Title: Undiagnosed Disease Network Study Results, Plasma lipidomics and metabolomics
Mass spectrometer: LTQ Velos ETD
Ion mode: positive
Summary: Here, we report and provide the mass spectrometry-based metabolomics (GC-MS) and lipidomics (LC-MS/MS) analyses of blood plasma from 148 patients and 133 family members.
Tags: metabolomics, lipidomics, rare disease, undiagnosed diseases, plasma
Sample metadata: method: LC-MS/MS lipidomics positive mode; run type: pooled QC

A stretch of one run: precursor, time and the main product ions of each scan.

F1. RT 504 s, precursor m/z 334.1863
# m/z (Th)	abundance
97.0904	28
99.0787	15
101.1252	24
113.1158	23
115.0382	29
149.1372	19
157.0435	18
167.1478	22
169.1195	27
171.1519	38
215.2251	13
299.2166	22
316.2552	71
317.2104	100

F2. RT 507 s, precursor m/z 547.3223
# m/z (Th)	abundance
415.3753	7
417.3514	13
433.4120	18
447.4056	10
459.3351	13
487.3024	28
488.2914	7
489.4089	11
503.1953	8
511.5027	12
512.4490	8
528.6921	10
529.4730	100
530.4871	31

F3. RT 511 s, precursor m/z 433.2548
# m/z (Th)	abundance
303.1461	6
321.0160	8
345.1763	7
373.2462	17
375.2378	12
387.3497	8
389.2124	6
397.2907	13
398.2451	6
405.4060	6
414.4461	11
415.3282	100
416.2520	69
424.7963	7

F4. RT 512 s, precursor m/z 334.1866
# m/z (Th)	abundance
97.1104	28
101.1153	20
113.0632	17
115.1510	18
149.0672	11
157.1472	15
167.2058	15
169.0958	17
171.2185	16
215.1632	17
274.1627	14
299.1819	13
316.3626	58
317.1996	100

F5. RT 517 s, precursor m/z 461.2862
# m/z (Th)	abundance
255.1791	12
303.2462	8
329.2328	7
361.2078	7
373.3743	14
387.1910	9
401.1057	20
403.2398	13
415.2992	9
425.2480	16
426.2976	8
442.5009	12
443.3194	100
444.2184	34

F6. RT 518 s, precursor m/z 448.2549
# m/z (Th)	abundance
99.0858	17
115.0802	15
123.0792	14
141.1584	16
169.0269	26
318.2532	26
371.2110	15
388.2759	14
403.4354	14
413.2291	35
429.4393	22
430.3574	51
431.2392	100
439.6976	16

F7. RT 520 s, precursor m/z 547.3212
# m/z (Th)	abundance
415.3441	4
417.2994	8
433.3525	10
459.3985	6
487.3041	100
488.3416	46
489.2460	6
503.2003	5
511.5425	7
512.4192	4
528.6580	11
529.4958	61
530.4753	21
536.0581	4

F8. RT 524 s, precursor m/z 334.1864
# m/z (Th)	abundance
97.1164	18
99.0316	15
101.1107	28
109.0207	15
113.0096	17
115.0934	20
123.1533	14
156.9863	16
169.0603	22
171.1098	20
215.1421	15
299.1645	18
316.2001	89
317.1324	100

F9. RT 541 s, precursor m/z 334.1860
# m/z (Th)	abundance
101.1264	16
111.1100	16
113.1442	21
115.0914	17
149.1174	20
157.1067	18
169.1270	32
171.1076	27
215.2193	17
257.2022	13
274.2324	16
299.2260	21
316.2073	62
317.1305	100

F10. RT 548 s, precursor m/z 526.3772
# m/z (Th)	abundance
184.0784	34
185.0948	10
186.0563	5
506.4278	4
507.4470	77
508.3915	100

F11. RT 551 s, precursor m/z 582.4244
# m/z (Th)	abundance
283.2816	17
284.1493	2
522.3978	2
523.3567	3
524.4260	100
526.2701	7
547.3400	4
555.6733	2
564.5315	14
565.4619	79

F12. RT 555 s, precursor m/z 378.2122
# m/z (Th)	abundance
97.0792	41
99.0474	54
101.1217	26
113.1050	34
115.1080	31
141.1197	25
157.1140	50
195.1663	25
248.2108	37
318.1665	34
343.1974	23
359.4216	31
360.3116	100
361.2149	96

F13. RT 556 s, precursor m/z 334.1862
# m/z (Th)	abundance
97.0661	23
99.0453	16
101.0546	26
115.0774	19
123.0220	14
149.0982	17
157.1498	20
167.0648	13
169.1406	23
171.1574	26
215.1317	27
299.1830	15
316.2182	66
317.1447	100

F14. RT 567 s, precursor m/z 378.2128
# m/z (Th)	abundance
97.0820	37
99.0519	65
101.0573	22
109.1471	18
111.1016	22
113.0981	20
115.1185	38
141.1672	24
157.1918	38
248.1511	19
343.1993	22
359.3528	21
360.3091	100
361.1638	100

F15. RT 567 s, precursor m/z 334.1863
# m/z (Th)	abundance
99.0897	21
101.0771	25
111.1142	15
113.1480	16
115.1380	23
123.1243	13
149.1031	18
169.1434	28
171.1284	27
204.1373	11
215.2549	18
299.3055	20
316.2362	69
317.1393	100

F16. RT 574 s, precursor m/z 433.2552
# m/z (Th)	abundance
303.2149	6
321.1447	6
333.3138	7
345.2028	7
373.1962	16
375.3868	8
387.3303	6
389.2802	7
397.3097	8
398.2217	7
405.4368	5
414.4478	8
415.3431	100
416.2665	60

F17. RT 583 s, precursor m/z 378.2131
# m/z (Th)	abundance
97.0430	34
99.0185	45
101.0357	16
111.0869	26
113.1087	30
115.1087	26
123.1533	25
141.1146	15
157.1739	38
248.1618	23
290.3286	13
318.2650	26
360.2885	100
361.2432	78

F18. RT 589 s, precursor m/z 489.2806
# m/z (Th)	abundance
285.1598	7
359.2442	7
361.1511	9
389.2531	9
401.2725	11
429.1956	21
431.2304	30
445.2561	19
453.4782	9
454.3119	7
470.3948	15
471.3167	100
472.3192	42
480.7830	66

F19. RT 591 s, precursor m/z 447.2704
# m/z (Th)	abundance
99.1040	14
115.0968	15
123.0563	13
141.1063	15
157.1026	12
169.1235	19
318.2459	23
371.2831	15
388.2919	13
403.2676	12
413.3006	36
429.3833	24
430.3730	63
431.2077	100

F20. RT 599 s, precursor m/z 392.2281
# m/z (Th)	abundance
97.1341	13
99.0506	27
109.0517	10
113.0633	29
149.0271	26
150.0635	10
157.1361	17
279.2814	10
280.1734	23
332.2749	14
357.1831	37
373.3476	18
374.3445	79
375.2997	100

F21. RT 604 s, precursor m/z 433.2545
# m/z (Th)	abundance
283.3092	6
311.2594	6
313.2829	8
321.0128	6
345.2110	9
373.0292	12
375.1111	10
387.1811	8
389.2179	6
397.2185	11
398.2750	7
414.4145	8
415.3442	100
416.2956	54

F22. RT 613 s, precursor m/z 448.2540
# m/z (Th)	abundance
97.0703	11
99.0420	13
123.0786	14
141.0470	13
157.1111	10
169.1210	25
294.3588	48
318.2848	25
371.1397	16
403.3340	10
413.2573	31
429.4130	18
430.3051	48
431.2534	100

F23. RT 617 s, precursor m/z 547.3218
# m/z (Th)	abundance
417.2632	17
447.1997	8
459.2253	14
473.3588	10
487.2203	27
489.2514	17
503.2176	12
511.3705	12
512.3505	10
528.4985	30
529.4200	100
530.3007	57
536.2589	7
538.1747	7

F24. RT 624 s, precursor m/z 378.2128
# m/z (Th)	abundance
97.1274	31
99.1119	58
101.1097	20
111.1300	23
113.1042	34
115.1033	32
123.1294	27
157.0471	46
248.0914	30
318.1877	28
343.2373	19
359.3941	29
360.2395	85
361.2198	100

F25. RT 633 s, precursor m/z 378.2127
# m/z (Th)	abundance
97.0738	28
99.0977	53
113.0148	24
123.1517	25
141.0505	27
157.1501	41
231.1681	17
247.9156	28
317.7265	17
318.3482	20
342.3121	15
343.1753	24
360.2897	97
361.1691	100

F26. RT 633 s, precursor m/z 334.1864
# m/z (Th)	abundance
97.0789	24
99.1040	17
113.0044	15
115.1313	16
149.0697	15
157.1401	23
167.0393	12
169.0839	21
171.1621	22
215.1516	19
274.1269	13
299.2377	17
316.1809	49
317.1504	100

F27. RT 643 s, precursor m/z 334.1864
# m/z (Th)	abundance
97.0442	21
99.0671	14
101.0324	23
113.1126	21
115.1412	18
149.1306	17
157.0562	26
169.1054	21
171.0644	16
215.1825	29
274.2344	18
299.2422	25
316.2275	72
317.2395	100

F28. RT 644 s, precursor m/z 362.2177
# m/z (Th)	abundance
95.0734	7
97.0297	11
98.9887	14
101.0512	10
113.0485	15
115.0702	9
123.0971	7
157.1015	14
285.1105	7
302.1761	11
327.1259	13
344.2664	29
345.2109	100
362.2221	77

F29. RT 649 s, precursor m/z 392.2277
# m/z (Th)	abundance
99.0817	28
113.0328	28
149.0493	55
150.0750	27
157.0276	21
167.1635	13
262.1875	14
279.2112	20
280.1530	35
329.2541	12
357.2276	29
373.3168	19
374.2731	70
375.1641	100

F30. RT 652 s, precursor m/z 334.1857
# m/z (Th)	abundance
97.0105	25
99.0587	15
109.0413	20
113.0086	19
115.0991	27
123.1569	14
157.1353	20
167.1373	18
169.0765	18
170.9768	19
215.1781	19
299.2743	12
316.1308	73
317.1281	100
